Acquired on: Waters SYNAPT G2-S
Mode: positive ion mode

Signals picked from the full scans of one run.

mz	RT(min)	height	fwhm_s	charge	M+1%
168.010	4.09	1.6e2	4	-	-
284.238	4.11	4.1e2	4	-	-
176.980	4.11	2.8e2	9	-	-
130.002	4.11	2.7e2	33	-	-
195.999	4.11	2.1e2	6	-	-
155.969	4.12	2.0e2	5	-	-
198.937	4.13	2.0e2	11	-	-
149.018	4.15	4.3e2	11	-	-
78.978	4.15	3.0e2	5	-	-
140.955	4.15	2.5e2	13	-	-
246.860	4.15	2.0e2	18	-	-
191.935	4.16	4.7e2	14	-	-
219.173	4.16	3.1e2	9	-	-
172.127	4.16	2.2e2	10	-	-
93.968	4.16	2.1e2	8	-	-
111.085	4.16	1.7e2	9	-	-
429.245	4.16	1.7e2	10	-	-
112.948	4.16	1.7e2	9	-	-
133.922	4.16	1.6e2	12	-	-
172.971	4.16	1.5e2	12	-	-
177.953	4.18	2.4e2	9	-	-
91.048	4.18	1.9e2	9	-	-
157.997	4.22	2.7e2	11	-	-
219.050	4.22	1.8e2	9	-	-
88.975	4.22	1.7e2	8	-	-
89.066	4.22	1.1e2	9	-	-
127.951	4.24	2.2e2	9	-	-
133.059	4.24	2.1e2	9	-	-
210.110	4.24	2.0e2	10	-	-
174.078	4.24	1.3e2	8	-	-
161.007	4.25	5.6e2	8	-	-
195.117	4.25	3.2e2	14	-	-
229.137	4.25	3.2e2	11	-	-
168.992	4.25	1.7e2	6	-	-
154.977	4.26	4.6e2	5	-	-
145.029	4.26	2.1e2	16	-	-
144.986	4.26	1.6e2	10	-	-
182.981	4.26	1.5e2	11	-	-
157.077	4.27	2.7e2	21	-	-
413.274	4.27	1.9e2	12	-	-
170.092	4.29	2.6e2	4	-	-
109.962	4.29	2.0e2	17	-	-
86.011	4.30	2.4e2	4	-	-
131.998	4.30	2.2e2	16	-	-
229.140	4.31	3.9e2	17	-	-
272.877	4.31	1.9e2	14	-	-
232.891	4.31	1.1e2	9	-	-
177.123	4.32	4.0e2	4	-	-
145.031	4.32	3.4e2	7	-	-
126.981	4.32	3.2e2	2	-	-
142.961	4.32	2.4e2	4	-	-
174.124	4.32	2.2e2	4	-	-
110.002	4.32	1.5e2	6	-	-
199.177	4.32	2.9e2	8	-	-
282.904	4.32	2.4e2	11	-	-
103.949	4.32	1.4e2	6	-	-
246.861	4.34	2.6e2	9	-	-
280.876	4.34	2.3e2	11	-	-
183.107	4.35	1.7e2	6	-	-
429.250	4.35	1.4e2	9	-	-
189.934	4.35	1.3e2	9	-	-
298.877	4.35	8.7e1	8	-	-
284.237	4.36	3.6e2	8	-	-
168.951	4.36	2.0e2	9	-	-
136.926	4.38	3.3e2	13	-	-
190.933	4.38	2.0e2	7	-	-
179.986	4.38	1.7e2	15	-	-
170.113	4.38	1.3e2	10	-	-
170.925	4.38	1.3e2	9	-	-
173.925	4.39	1.0e2	8	-	-
195.118	4.43	3.0e2	12	-	-
209.978	4.43	2.1e2	10	-	-
166.954	4.45	3.1e2	11	-	-
183.956	4.45	1.1e2	6	-	-
177.944	4.45	2.4e2	20	-	-
184.880	4.45	2.0e2	11	-	-
98.978	4.45	2.0e2	6	-	-
140.955	4.45	1.7e2	9	-	-
114.964	4.45	1.4e2	10	-	-
136.924	4.47	4.0e2	11	-	-
110.002	4.47	2.7e2	7	-	-
181.981	4.47	1.6e2	15	-	-
151.918	4.47	9.4e1	4	-	-
140.961	4.48	2.3e2	9	-	-
233.096	4.48	2.1e2	9	-	-
268.909	4.48	1.8e2	4	-	-
102.948	4.48	1.1e2	3	-	-
122.091	4.49	2.7e2	2	-	-
96.966	4.49	1.9e2	3	-	-
162.932	4.49	1.7e2	3	-	-
93.967	4.49	1.4e2	7	-	-
182.981	4.50	1.8e2	4	-	-
130.960	4.50	1.5e2	9	-	-
235.168	4.50	3.8e2	2	-	-
218.104	4.50	2.1e2	9	-	-
157.078	4.51	4.5e2	12	-	-
200.142	4.51	3.1e2	12	-	-
187.122	4.51	1.6e2	6	-	-
127.951	4.51	1.3e2	4	-	-
284.238	4.52	5.6e2	2	-	-
144.986	4.52	3.2e2	12	-	-
124.951	4.52	1.6e2	10	-	-
93.968	4.52	1.5e2	10	-	-
191.139	4.53	4.2e2	4	-	-
138.966	4.53	2.9e2	11	-	-
143.954	4.53	2.0e2	10	-	-
209.924	4.53	2.0e2	18	-	-
197.123	4.53	1.6e2	3	-	-
116.970	4.54	5.1e2	2	-	-
280.097	4.54	4.2e2	4	-	-
168.924	4.54	1.4e2	3	-	-
115.958	4.54	1.2e2	10	-	-
131.924	4.55	3.4e2	12	-	-
134.936	4.55	2.8e2	9	-	-
193.925	4.55	2.8e2	14	-	-
154.984	4.55	2.0e2	5	-	-
246.859	4.55	1.7e2	11	-	-
191.937	4.56	4.7e2	19	-	-
140.956	4.56	3.1e2	2	-	-
177.954	4.56	2.6e2	8	-	-
174.122	4.56	2.2e2	9	-	-
133.058	4.56	2.0e2	5	-	-
174.077	4.56	1.7e2	6	-	-
101.958	4.56	1.3e2	12	-	-
137.958	4.57	6.4e2	9	-	-
104.002	4.57	5.7e2	4	-	-
98.965	4.57	3.3e2	8	-	-
142.958	4.57	2.0e2	9	-	-
114.963	4.57	1.8e2	9	-	-
154.976	4.58	2.5e2	9	-	-
195.908	4.58	2.1e2	10	-	-
112.965	4.58	2.0e2	5	-	-
240.882	4.58	1.9e2	4	-	-
136.915	4.58	1.9e2	27	-	-
192.936	4.58	4.3e2	6	-	-
177.122	4.58	4.3e2	6	-	-
183.108	4.58	4.1e2	9	-	-
166.951	4.58	3.0e2	5	-	-
170.090	4.58	2.7e2	8	-	-
141.977	4.60	4.8e2	8	-	-
152.974	4.60	2.6e2	21	-	-
241.880	4.60	1.9e2	7	-	-
122.054	4.63	3.8e2	8	-	-
130.001	4.63	3.7e2	4	-	-
176.981	4.65	2.6e2	5	-	-
172.128	4.65	1.9e2	11	-	-
91.047	4.65	1.9e2	8	-	-
172.970	4.66	2.1e2	6	-	-
160.958	4.66	1.5e2	10	-	-
131.997	4.67	2.8e2	4	-	-
272.878	4.67	1.9e2	9	-	-
133.921	4.67	1.8e2	10	-	-
136.070	4.67	1.6e2	6	-	-
260.937	4.67	1.5e2	8	-	-
199.176	4.68	3.1e2	12	-	-
127.973	4.68	3.1e2	12	-	-
94.959	4.68	2.9e2	7	-	-
140.960	4.68	2.5e2	15	-	-
140.062	4.68	2.5e2	5	-	-
429.249	4.68	2.3e2	8	-	-
181.928	4.68	1.8e2	9	-	-
120.005	4.68	1.8e2	4	-	-
179.102	4.70	2.4e2	4	-	-
192.155	4.70	4.7e2	20	-	-
112.948	4.70	2.2e2	8	-	-
182.958	4.71	5.8e2	12	-	-
138.967	4.73	3.5e2	4	-	-
92.959	4.73	1.9e2	18	-	-
190.929	4.74	2.7e2	11	-	-
133.059	4.74	2.0e2	11	-	-
195.996	4.74	1.6e2	12	-	-
137.036	4.74	1.6e2	8	-	-
191.139	4.75	3.7e2	10	-	-
135.985	4.75	1.7e2	7	-	-
98.955	4.76	7.2e2	5	-	-
136.927	4.76	3.4e2	8	-	-
187.122	4.76	3.1e2	6	-	-
127.950	4.76	1.6e2	6	-	-
145.948	4.76	1.4e2	17	-	-
145.030	4.77	5.5e2	4	-	-
134.936	4.77	3.1e2	6	-	-
140.953	4.77	2.8e2	3	-	-
115.958	4.77	2.4e2	9	-	-
94.959	4.77	2.2e2	5	-	-
200.936	4.77	1.9e2	8	-	-
161.091	4.78	4.8e2	6	-	-
139.984	4.78	3.7e2	6	-	-
280.871	4.78	3.1e2	13	-	-
114.958	4.78	2.7e2	15	-	-
207.982	4.78	1.9e2	10	-	-
172.130	4.78	1.7e2	9	-	-
96.965	4.78	1.3e2	9	-	-
267.951	4.78	1.1e2	10	-	-
131.926	4.80	1.4e2	5	-	-
208.130	4.80	1.1e2	7	-	-
125.958	4.80	1.1e2	11	-	-
116.969	4.84	4.2e2	9	-	-
122.090	4.84	2.6e2	13	-	-
140.991	4.84	2.6e2	21	-	-
168.949	4.84	1.6e2	15	-	-
156.954	4.84	1.2e2	9	-	-
284.238	4.86	3.0e2	12	-	-
142.958	4.86	2.9e2	8	-	-
288.922	4.87	2.1e2	7	-	-
156.976	4.87	1.1e2	9	-	-
218.105	4.88	5.7e2	12	-	-
161.006	4.88	5.4e2	4	-	-
183.090	4.88	2.3e2	7	-	-
195.908	4.88	2.2e2	8	-	-
413.271	4.88	2.1e2	9	-	-
268.910	4.89	2.8e2	5	-	-
264.900	4.89	2.0e2	3	-	-
130.059	4.91	3.6e2	13	-	-
142.953	4.91	2.0e2	2	-	-
174.075	4.91	1.7e2	14	-	-
127.950	4.91	1.0e2	3	-	-
110.004	4.91	2.5e2	6	-	-
125.101	4.91	2.3e2	13	-	-
112.964	4.91	1.6e2	8	-	-
209.923	4.91	1.5e2	5	-	-
191.139	4.92	4.2e2	5	-	-
109.963	4.92	2.2e2	15	-	-
181.104	4.92	1.3e2	10	-	-
261.128	4.94	3.9e2	5	-	-
140.997	4.94	2.6e2	10	-	-
134.936	4.95	4.2e2	4	-	-
177.944	4.95	3.1e2	16	-	-
170.090	4.95	2.6e2	21	-	-
158.091	4.95	2.3e2	7	-	-
284.294	4.95	1.8e2	7	-	-
220.932	4.96	2.8e2	18	-	-
186.999	4.96	1.7e2	11	-	-
199.177	4.98	2.7e2	19	-	-
118.079	4.98	2.7e2	19	-	-
227.121	4.98	1.7e2	9	-	-
124.081	4.99	1.8e2	6	-	-
183.108	4.99	1.7e2	12	-	-
115.001	4.99	1.2e2	6	-	-
149.017	5.01	4.5e2	8	-	-
192.936	5.01	3.7e2	8	-	-
94.958	5.01	2.4e2	10	-	-
88.975	5.01	1.5e2	8	-	-
173.044	5.02	3.8e2	19	-	-
233.074	5.02	3.8e2	11	-	-
131.924	5.02	3.0e2	10	-	-
115.957	5.02	2.2e2	6	-	-
179.104	5.02	1.8e2	8	-	-
103.949	5.05	3.4e2	9	-	-
105.026	5.05	2.6e2	7	-	-
115.973	5.05	1.7e2	6	-	-
191.138	5.07	3.4e2	11	-	-
114.963	5.07	2.5e2	12	-	-
140.986	5.07	1.8e2	5	-	-
195.118	5.08	3.7e2	33	-	-
90.970	5.08	2.2e2	19	-	-
122.053	5.08	1.3e2	6	-	-
280.096	5.10	3.9e2	8	-	-
127.974	5.10	3.7e2	5	-	-
138.958	5.10	2.3e2	12	-	-
121.965	5.10	1.3e2	5	-	-
143.953	5.11	3.1e2	17	-	-
140.956	5.11	2.6e2	7	-	-
98.979	5.11	2.1e2	22	-	-
131.076	5.12	1.3e2	9	-	-
261.130	5.13	3.5e2	5	-	-
142.955	5.13	2.9e2	11	-	-
230.886	5.14	6.8e2	9	-	-
139.957	5.14	3.3e2	5	-	-
109.963	5.14	2.8e2	9	-	-
413.275	5.14	2.1e2	6	-	-
199.093	5.14	1.7e2	5	-	-
233.072	5.17	2.7e2	7	-	-
189.934	5.17	1.9e2	7	-	-
277.124	5.17	1.7e2	8	-	-
229.140	5.18	4.9e2	10	-	-
138.968	5.18	2.8e2	5	-	-
157.997	5.18	2.7e2	13	-	-
190.931	5.18	2.3e2	16	-	-
101.942	5.18	9.7e1	7	-	-
144.075	5.20	4.9e2	16	-	-
192.156	5.20	3.9e2	3	-	-
172.128	5.20	3.6e2	11	-	-
140.063	5.20	2.6e2	16	-	-
195.998	5.20	2.1e2	9	-	-
177.122	5.21	3.5e2	2	-	-
97.985	5.21	1.8e2	8	-	-
200.141	5.21	5.2e2	13	-	-
179.059	5.21	4.6e2	9	-	-
144.988	5.21	2.3e2	8	-	-
282.904	5.21	1.8e2	7	-	-
182.957	5.22	6.4e2	4	-	-
161.092	5.22	3.5e2	7	-	-
105.027	5.22	2.3e2	6	-	-
192.136	5.22	1.7e2	5	-	-
104.002	5.23	7.2e2	5	-	-
187.090	5.23	3.3e2	4	-	-
136.070	5.23	2.1e2	11	-	-
229.137	5.27	3.7e2	5	-	-
112.961	5.27	2.1e2	5	-	-
181.928	5.27	1.9e2	6	-	-
192.944	5.28	2.5e2	6	-	-
260.937	5.28	1.1e2	6	-	-
190.927	5.28	2.1e2	8	-	-
140.995	5.28	1.8e2	3	-	-
130.959	5.29	2.5e2	5	-	-
140.998	5.29	2.5e2	8	-	-
124.080	5.29	2.3e2	6	-	-
209.977	5.29	1.6e2	4	-	-
100.925	5.30	2.0e2	11	-	-
154.987	5.30	1.8e2	3	-	-
222.955	5.30	1.2e2	3	-	-
151.916	5.30	1.1e2	5	-	-
233.093	5.30	8.9e1	3	-	-
158.081	5.31	3.6e2	23	-	-
144.975	5.31	1.5e2	1	-	-
114.085	5.31	1.0e2	3	-	-
111.961	5.31	3.8e2	12	-	-
228.231	5.31	2.5e2	4	-	-
218.106	5.31	2.4e2	3	-	-
152.974	5.31	2.4e2	3	-	-
429.249	5.31	1.7e2	3	-	-
220.053	5.31	1.3e2	4	-	-
284.238	5.32	5.7e2	3	-	-
280.096	5.32	3.9e2	8	-	-
183.111	5.33	1.8e2	4	-	-
195.909	5.33	4.1e2	2	-	-
115.000	5.33	2.2e2	10	-	-
215.121	5.33	2.0e2	3	-	-
184.987	5.33	1.9e2	3	-	-
241.033	5.33	1.5e2	3	-	-
250.116	5.33	1.5e2	2	-	-
133.059	5.33	1.4e2	1	-	-
277.126	5.34	2.4e2	3	-	-
92.959	5.34	1.9e2	14	-	-
130.960	5.34	3.0e2	7	-	-
115.958	5.35	2.2e2	3	-	-
215.086	5.35	1.8e2	8	-	-
136.107	5.35	1.6e2	10	-	-
145.029	5.35	2.6e2	13	-	-
110.002	5.35	1.8e2	3	-	-
140.062	5.35	1.5e2	3	-	-
258.886	5.35	1.5e2	4	-	-
173.045	5.36	4.7e2	7	-	-
183.107	5.36	2.4e2	5	-	-
173.072	5.37	6.8e2	3	-	-
114.959	5.37	3.7e2	2	-	-
272.878	5.37	2.5e2	4	-	-
233.071	5.37	1.5e2	2	-	-
429.243	5.37	1.5e2	4	-	-
171.029	5.38	2.0e2	4	-	-
161.129	5.38	1.2e2	3	-	-
140.957	5.38	2.6e2	5	-	-
166.953	5.38	2.5e2	5	-	-
268.909	5.38	2.2e2	4	-	-
235.025	5.38	2.1e2	4	-	-
97.956	5.38	1.4e2	5	-	-
125.101	5.39	2.6e2	3	-	-
112.961	5.39	2.5e2	5	-	-
225.109	5.39	2.0e2	4	-	-
193.925	5.39	1.8e2	5	-	-
139.957	5.39	1.7e2	3	-	-
96.966	5.40	2.2e2	3	-	-
125.982	5.41	3.9e2	3	-	-
413.273	5.41	2.2e2	8	-	-
209.976	5.41	1.9e2	7	-	-
127.950	5.41	1.4e2	8	-	-
239.147	5.42	6.9e2	8	-	-
136.925	5.42	3.4e2	6	-	-
89.052	5.42	2.6e2	13	-	-
220.932	5.42	1.8e2	7	-	-
207.981	5.42	1.7e2	4	-	-
262.133	5.43	3.1e2	7	-	-
98.963	5.43	2.6e2	5	-	-
97.984	5.43	1.6e2	4	-	-
154.972	5.43	1.6e2	5	-	-
214.138	5.43	1.5e2	5	-	-
136.106	5.43	3.0e2	2	-	-
130.058	5.43	2.6e2	9	-	-
142.985	5.43	1.9e2	6	-	-
90.969	5.43	1.8e2	3	-	-
91.047	5.44	2.1e2	11	-	-
127.973	5.45	2.9e2	6	-	-
115.000	5.45	2.7e2	6	-	-
88.946	5.48	1.8e2	5	-	-
114.963	5.48	1.8e2	5	-	-
277.105	5.49	5.7e2	4	-	-
192.937	5.49	3.6e2	5	-	-
275.110	5.49	3.1e2	7	-	-
172.128	5.49	2.9e2	5	-	-
218.104	5.49	2.8e2	12	-	-
140.064	5.50	1.7e2	4	-	-
131.924	5.50	3.3e2	15	-	-
207.980	5.50	2.1e2	2	-	-
211.092	5.50	1.9e2	5	-	-
133.058	5.51	1.9e2	2	-	-
282.222	5.51	1.8e2	3	-	-
151.916	5.51	1.2e2	10	-	-
100.950	5.52	5.5e2	11	-	-
177.122	5.52	4.9e2	2	-	-
179.059	5.52	4.4e2	9	-	-
